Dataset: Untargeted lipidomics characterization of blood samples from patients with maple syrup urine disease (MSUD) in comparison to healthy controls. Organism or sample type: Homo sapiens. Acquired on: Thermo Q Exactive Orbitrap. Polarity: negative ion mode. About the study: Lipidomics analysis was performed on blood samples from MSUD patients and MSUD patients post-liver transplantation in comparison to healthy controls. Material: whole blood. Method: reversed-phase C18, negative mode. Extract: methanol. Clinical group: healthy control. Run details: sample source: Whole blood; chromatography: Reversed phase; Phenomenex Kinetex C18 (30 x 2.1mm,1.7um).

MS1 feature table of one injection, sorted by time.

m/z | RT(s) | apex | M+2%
506.2468 | 137 | 2.1e5 | -
676.3835 | 137 | 1.9e5 | -
664.3836 | 137 | 1.7e5 | -
421.3327 | 137 | 1.7e5 | -
535.3045 | 137 | 1.7e5 | -
622.3724 | 137 | 1.1e5 | -
425.2845 | 137 | 9.2e4 | -
520.3045 | 137 | 7.5e4 | -
1135.5832 | 137 | 7.1e4 | -
494.3251 | 137 | 6.6e4 | -
646.3729 | 137 | 5.2e4 | -
840.4665 | 137 | 4.7e4 | -
750.4567 | 137 | 4.6e4 | -
788.5085 | 137 | 2.6e5 | -
573.4525 | 137 | 2.5e5 | -
688.3834 | 137 | 2.3e5 | -
436.7508 | 137 | 1.0e5 | -
609.2476 | 137 | 9.0e4 | -
674.4040 | 137 | 8.3e4 | -
704.4148 | 137 | 5.7e4 | -
293.2492 | 137 | 5.6e4 | -
493.3538 | 137 | 5.5e4 | -
627.4114 | 137 | 4.4e4 | -
395.3167 | 137 | 4.3e4 | -
446.3358 | 138 | 2.9e5 | -
1119.5901 | 138 | 2.9e5 | -
165.0398 | 138 | 2.8e5 | -
609.5285 | 138 | 2.6e5 | -
224.0272 | 138 | 2.4e5 | -
559.2928 | 138 | 1.6e5 | -
225.0248 | 138 | 1.5e5 | -
149.0084 | 138 | 1.4e5 | -
209.4910 | 138 | 1.4e5 | -
518.2869 | 138 | 1.4e5 | -
585.4379 | 138 | 1.4e5 | -
240.0582 | 138 | 1.3e5 | -
564.3664 | 138 | 1.3e5 | -
241.0562 | 138 | 1.2e5 | -
413.2833 | 138 | 1.1e5 | -
1079.6364 | 138 | 8.0e4 | -
602.3465 | 138 | 8.0e4 | -
466.3619 | 138 | 7.8e4 | -
660.3886 | 138 | 6.4e4 | -
706.4301 | 138 | 6.4e4 | -
449.3273 | 138 | 6.1e4 | -
450.7661 | 138 | 5.0e4 | -
1137.5940 | 138 | 4.4e4 | -
305.0233 | 138 | 4.3e4 | -
534.3201 | 139 | 3.1e5 | -
759.4459 | 139 | 2.3e5 | 22
563.3355 | 139 | 1.2e5 | -
504.3099 | 139 | 1.1e5 | -
719.4520 | 139 | 9.7e4 | -
638.4041 | 139 | 9.2e4 | -
860.4927 | 139 | 8.7e4 | -
389.2703 | 139 | 7.9e4 | -
589.4479 | 139 | 6.5e4 | -
640.3619 | 139 | 5.8e4 | -
847.5539 | 139 | 5.8e4 | -
639.3562 | 139 | 5.4e4 | -
785.4581 | 139 | 5.4e4 | -
397.3322 | 139 | 4.5e4 | -
471.3484 | 139 | 4.0e4 | -
944.5516 | 139 | 3.9e4 | -
700.3833 | 139 | 3.9e4 | -
905.5039 | 140 | 2.4e5 | 39
433.3325 | 140 | 2.4e5 | -
602.4277 | 140 | 2.3e5 | -
332.1740 | 140 | 1.9e5 | -
692.4149 | 140 | 1.5e5 | -
594.3776 | 140 | 1.4e5 | -
333.2649 | 140 | 1.3e5 | -
471.3326 | 140 | 1.0e5 | -
830.4832 | 140 | 7.0e4 | -
548.3358 | 140 | 6.0e4 | -
766.4905 | 140 | 4.6e4 | -
968.5424 | 140 | 3.1e4 | -
604.3625 | 141 | 2.5e5 | -
491.3380 | 141 | 1.7e5 | -
665.3560 | 141 | 1.4e5 | -
592.3624 | 141 | 1.2e5 | -
664.4197 | 141 | 9.8e4 | -
552.3679 | 141 | 5.6e4 | -
366.2211 | 141 | 5.6e4 | -
563.4325 | 141 | 4.7e4 | -
746.4258 | 141 | 4.2e4 | -
465.3587 | 141 | 2.4e5 | -
560.3359 | 141 | 1.5e5 | -
720.4476 | 141 | 1.4e5 | -
415.3221 | 141 | 1.1e5 | -
650.4051 | 141 | 8.1e4 | -
791.5572 | 141 | 5.6e4 | -
616.3621 | 141 | 5.4e4 | -
774.4570 | 141 | 4.3e4 | -
741.4358 | 141 | 3.9e4 | -
544.3020 | 141 | 3.5e4 | -
669.3627 | 142 | 2.4e5 | -
888.4885 | 142 | 2.4e5 | -
519.4057 | 142 | 2.3e5 | -
722.4619 | 142 | 1.7e5 | -
628.3622 | 142 | 1.1e5 | -
330.2917 | 142 | 5.2e4 | -
853.5065 | 142 | 4.3e4 | -
747.5299 | 142 | 3.9e4 | -
365.2185 | 143 | 2.8e5 | -
431.3167 | 143 | 2.6e5 | -
716.4147 | 143 | 1.5e5 | -
928.5559 | 143 | 1.5e5 | -
551.2951 | 143 | 1.5e5 | -
565.4474 | 143 | 1.5e5 | -
486.2498 | 143 | 1.2e5 | -
306.2006 | 143 | 8.5e4 | -
606.3414 | 143 | 7.9e4 | -
381.3374 | 143 | 7.3e4 | -
886.5089 | 143 | 5.5e4 | -
351.2030 | 143 | 5.0e4 | -
963.5070 | 143 | 4.6e4 | -
217.1074 | 143 | 3.0e4 | -
965.5239 | 143 | 2.0e5 | -
485.3483 | 143 | 1.8e5 | -
413.2912 | 143 | 1.4e5 | -
618.3782 | 143 | 1.4e5 | -
609.4737 | 143 | 8.5e4 | -
554.3837 | 143 | 7.8e4 | -
586.3520 | 143 | 6.9e4 | -
824.4713 | 143 | 6.8e4 | -
624.3892 | 144 | 3.1e5 | -
435.3481 | 144 | 2.1e5 | -
718.4310 | 144 | 1.7e5 | -
427.2995 | 144 | 1.6e5 | -
417.3387 | 144 | 1.6e5 | -
842.4825 | 144 | 1.6e5 | -
947.5139 | 144 | 1.3e5 | -
739.5020 | 144 | 1.1e5 | -
545.4212 | 144 | 1.0e5 | -
734.4614 | 144 | 9.6e4 | -
862.5069 | 144 | 8.4e4 | -
620.3937 | 144 | 7.3e4 | -
868.4975 | 144 | 6.5e4 | -
199.1333 | 144 | 6.1e4 | -
159.0652 | 144 | 5.6e4 | -
201.1126 | 144 | 4.3e4 | -
745.4670 | 145 | 2.5e5 | -
920.5508 | 145 | 2.4e5 | -
896.4926 | 145 | 2.1e5 | -
736.4779 | 145 | 1.8e5 | -
820.4962 | 145 | 1.4e5 | -
816.4671 | 145 | 1.1e5 | -
932.5168 | 145 | 1.1e5 | -
266.9301 | 145 | 1.1e5 | -
701.4414 | 145 | 8.6e4 | -
306.1345 | 145 | 7.6e4 | -
621.4011 | 145 | 6.4e4 | -
730.4311 | 145 | 6.0e4 | -
309.1742 | 145 | 4.6e4 | -
353.2100 | 146 | 2.9e5 | -
315.2539 | 146 | 2.0e5 | -
498.2490 | 146 | 2.0e5 | -
423.3481 | 146 | 1.6e5 | -
323.2207 | 146 | 1.5e5 | -
632.3939 | 146 | 1.4e5 | -
888.5247 | 146 | 1.3e5 | -
834.5143 | 146 | 1.2e5 | -
435.3150 | 146 | 1.2e5 | -
1100.7742 | 146 | 1.1e5 | -
469.3898 | 146 | 1.0e5 | -
1131.6280 | 146 | 9.8e4 | -
425.1854 | 146 | 9.3e4 | -
529.4832 | 146 | 8.6e4 | -
1161.6384 | 146 | 8.5e4 | -
301.2385 | 146 | 8.2e4 | -
790.4883 | 146 | 7.0e4 | -
630.4590 | 146 | 6.8e4 | -
832.4978 | 146 | 6.4e4 | -
571.4362 | 146 | 4.4e4 | -
227.0922 | 146 | 4.3e4 | -
608.3936 | 147 | 2.7e5 | -
591.4633 | 147 | 2.3e5 | -
473.3638 | 147 | 2.3e5 | -
588.3675 | 147 | 1.9e5 | -
620.3571 | 147 | 1.7e5 | -
608.3573 | 147 | 1.4e5 | -
411.3482 | 147 | 1.4e5 | -
668.3932 | 147 | 9.1e4 | -
870.4770 | 147 | 8.5e4 | -
409.3322 | 147 | 6.3e4 | -
245.1028 | 147 | 5.4e4 | -
855.4863 | 147 | 5.1e4 | -
793.5716 | 147 | 2.5e5 | -
499.3642 | 147 | 1.8e5 | -
870.5141 | 147 | 1.5e5 | -
669.4582 | 147 | 1.5e5 | -
612.3668 | 147 | 1.3e5 | -
644.3935 | 147 | 8.0e4 | -
359.2807 | 147 | 6.7e4 | -
221.0663 | 147 | 5.6e4 | -
846.5132 | 148 | 3.1e5 | -
355.2854 | 148 | 2.3e5 | -
787.4745 | 148 | 1.9e5 | -
604.3626 | 148 | 1.9e5 | -
880.5567 | 148 | 1.6e5 | -
569.4791 | 148 | 1.3e5 | -
201.0761 | 148 | 7.4e4 | -
537.4887 | 149 | 2.3e5 | -
845.5016 | 149 | 1.7e5 | -
760.4777 | 149 | 1.2e5 | -
747.5297 | 149 | 1.1e5 | -
327.2541 | 149 | 1.0e5 | -
769.4656 | 149 | 8.6e4 | -
439.3793 | 149 | 8.3e4 | -
946.5662 | 149 | 7.0e4 | -
638.4040 | 149 | 6.2e4 | -
156.9799 | 149 | 4.1e4 | -
548.3356 | 150 | 2.0e5 | -
762.4935 | 150 | 1.7e5 | -
872.5290 | 150 | 1.6e5 | -
656.4745 | 150 | 1.4e5 | -
889.5124 | 150 | 1.4e5 | -
852.5035 | 150 | 1.3e5 | -
581.4788 | 150 | 1.2e5 | -
854.4827 | 150 | 9.3e4 | -
580.3618 | 150 | 8.0e4 | -
782.4616 | 150 | 6.1e4 | -
758.4622 | 150 | 5.7e4 | -
910.5447 | 150 | 5.1e4 | -
136.8903 | 150 | 4.8e4 | -
798.4560 | 150 | 3.9e4 | -
224.0271 | 151 | 2.2e5 | -
931.5207 | 151 | 1.8e5 | -
912.5610 | 151 | 1.6e5 | -
596.3946 | 151 | 1.2e5 | -
297.0469 | 151 | 1.2e5 | -
808.4764 | 151 | 1.2e5 | -
814.4884 | 151 | 9.3e4 | -
461.3638 | 151 | 6.0e4 | -
849.5310 | 151 | 5.8e4 | -
950.5944 | 151 | 5.6e4 | -
576.3671 | 152 | 1.1e5 | -
599.5445 | 153 | 1.6e5 | -
475.3790 | 153 | 1.4e5 | -
854.5191 | 154 | 2.6e5 | -
771.4785 | 154 | 2.2e5 | -
880.4972 | 154 | 2.1e5 | -
727.4557 | 154 | 2.1e5 | -
495.3699 | 154 | 1.8e5 | -
917.6603 | 154 | 1.7e5 | -
838.4873 | 154 | 1.2e5 | -
634.4094 | 154 | 9.4e4 | -
490.3307 | 154 | 9.3e4 | -
748.4786 | 154 | 8.2e4 | -
696.4228 | 154 | 7.7e4 | -
836.5077 | 155 | 1.1e5 | -
701.4404 | 155 | 1.1e5 | -
403.2638 | 155 | 9.4e4 | -
695.4200 | 155 | 8.6e4 | -
717.4720 | 155 | 7.3e4 | -
558.4014 | 155 | 5.6e4 | -
584.4173 | 155 | 4.3e4 | -
173.1173 | 155 | 3.6e4 | -
501.3953 | 156 | 1.7e5 | -
948.5822 | 156 | 1.5e5 | -
646.4096 | 156 | 1.2e5 | -
774.4942 | 156 | 9.8e4 | -
437.3640 | 156 | 9.7e4 | -
874.5437 | 156 | 9.1e4 | -
547.4376 | 156 | 8.2e4 | -
617.4769 | 156 | 7.1e4 | -
532.3410 | 156 | 6.1e4 | -
381.3376 | 156 | 5.8e4 | -
347.2805 | 156 | 4.1e4 | -
898.6362 | 156 | 4.0e4 | -
652.4207 | 157 | 2.5e5 | -
1190.5855 | 157 | 1.4e5 | -
467.2864 | 157 | 1.2e5 | -
764.5081 | 157 | 9.3e4 | -
1006.6287 | 157 | 7.9e4 | -
742.4674 | 157 | 7.2e4 | -
876.5599 | 157 | 6.5e4 | -
631.4714 | 157 | 5.3e4 | -
441.3950 | 158 | 2.6e5 | -
610.4092 | 158 | 1.9e5 | -
413.3062 | 158 | 1.8e5 | -
357.2801 | 158 | 1.6e5 | -
998.6161 | 158 | 9.8e4 | -
473.3272 | 158 | 9.1e4 | -
902.5767 | 158 | 6.7e4 | -
616.3984 | 158 | 6.6e4 | -
754.4694 | 158 | 6.1e4 | -
877.5095 | 158 | 5.7e4 | -
497.4217 | 158 | 4.4e4 | -
570.4819 | 158 | 4.2e4 | -
227.0922 | 158 | 3.5e4 | -
914.5765 | 158 | 3.0e5 | -
790.5231 | 158 | 1.5e5 | -
798.4936 | 158 | 1.1e5 | -
891.5268 | 158 | 8.8e4 | -
897.6348 | 158 | 8.4e4 | -
915.6440 | 158 | 7.5e4 | -
904.5925 | 158 | 6.3e4 | -
1000.6280 | 158 | 5.7e4 | -
753.4707 | 158 | 5.7e4 | -
604.3985 | 158 | 4.7e4 | -
409.3687 | 159 | 1.3e5 | -
477.3947 | 159 | 1.0e5 | -
527.3947 | 159 | 1.0e5 | -
864.5013 | 159 | 9.1e4 | -
407.2655 | 159 | 8.3e4 | -
878.5722 | 159 | 6.4e4 | -
822.4928 | 159 | 5.8e4 | -
145.0494 | 159 | 5.4e4 | -
553.4840 | 159 | 5.0e4 | -
463.3795 | 159 | 4.6e4 | -
183.1017 | 159 | 4.2e4 | -
841.5065 | 160 | 2.8e5 | -
896.5661 | 160 | 1.8e5 | -
873.6313 | 160 | 1.6e5 | -
491.3379 | 160 | 1.5e5 | -
776.5093 | 160 | 1.1e5 | -
766.4665 | 160 | 7.9e4 | -
956.5864 | 160 | 6.5e4 | -
227.1649 | 160 | 6.3e4 | -
839.4908 | 160 | 6.3e4 | -
242.1759 | 160 | 5.8e4 | -
311.2225 | 160 | 5.5e4 | -
609.5103 | 160 | 5.1e4 | -
241.1806 | 160 | 4.9e4 | -
468.2888 | 160 | 4.9e4 | -
343.2851 | 161 | 2.1e5 | -
1010.5667 | 161 | 1.9e5 | -
159.9745 | 161 | 1.2e5 | -
463.3449 | 161 | 1.2e5 | -
257.1758 | 161 | 7.9e4 | -
299.2589 | 161 | 7.6e4 | -
273.0979 | 161 | 7.5e4 | -
940.5914 | 161 | 6.7e4 | -
775.4981 | 161 | 6.5e4 | -
173.0445 | 161 | 6.4e4 | -
621.5097 | 161 | 5.4e4 | -
315.2542 | 161 | 5.3e4 | -
227.1285 | 161 | 5.0e4 | -
783.5019 | 161 | 4.8e4 | -
243.1237 | 161 | 4.5e4 | -
277.2174 | 161 | 4.1e4 | -
685.4456 | 162 | 3.1e5 | -
900.6518 | 162 | 1.9e5 | -
527.4311 | 162 | 1.1e5 | -
295.2063 | 162 | 9.4e4 | -
757.5022 | 162 | 8.4e4 | -
868.5726 | 162 | 5.5e4 | -
259.1186 | 162 | 5.4e4 | -
942.6067 | 162 | 5.3e4 | -
173.0809 | 162 | 4.8e4 | -
273.1346 | 162 | 3.6e4 | -
156.9798 | 162 | 3.6e4 | -
755.4849 | 162 | 2.3e5 | -
803.5918 | 162 | 2.0e5 | -
756.4850 | 162 | 2.0e5 | -
149.0083 | 162 | 1.9e5 | -
503.4112 | 162 | 1.5e5 | -
711.4611 | 162 | 1.3e5 | -
788.5440 | 162 | 6.6e4 | -
187.0604 | 162 | 3.9e4 | -
784.5142 | 164 | 3.0e5 | -
523.4369 | 164 | 2.9e5 | -
758.4993 | 164 | 2.3e5 | -
579.5000 | 164 | 1.9e5 | -
576.4715 | 164 | 1.8e5 | -
820.5121 | 164 | 1.6e5 | -
877.5473 | 164 | 1.3e5 | -
451.3797 | 164 | 1.3e5 | -
529.4263 | 164 | 1.3e5 | -
782.4985 | 164 | 1.3e5 | -
623.5255 | 164 | 1.2e5 | -
750.4725 | 164 | 1.1e5 | -
470.2614 | 164 | 9.8e4 | -
505.4268 | 164 | 9.4e4 | -
849.5177 | 164 | 7.6e4 | -
801.5794 | 164 | 6.9e4 | -
341.1959 | 164 | 5.5e4 | -
221.0814 | 164 | 4.7e4 | -
638.4640 | 164 | 3.8e4 | -
850.5244 | 165 | 2.4e5 | -
555.4423 | 165 | 2.3e5 | -
760.5137 | 165 | 1.7e5 | -
810.5298 | 165 | 1.6e5 | -
786.5288 | 165 | 1.6e5 | -
492.3461 | 165 | 1.6e5 | -
812.5440 | 165 | 9.9e4 | -
726.4727 | 165 | 7.4e4 | -
640.4794 | 165 | 7.1e4 | -
887.6511 | 165 | 7.0e4 | -
612.4482 | 165 | 5.8e4 | -
738.4735 | 165 | 5.5e4 | -
277.1842 | 165 | 5.3e4 | -
884.5668 | 165 | 4.7e4 | -
944.6236 | 165 | 4.0e4 | -
901.5451 | 166 | 2.2e5 | -
706.4673 | 166 | 6.6e4 | -
581.5154 | 166 | 5.4e4 | -
468.2385 | 166 | 5.0e4 | -
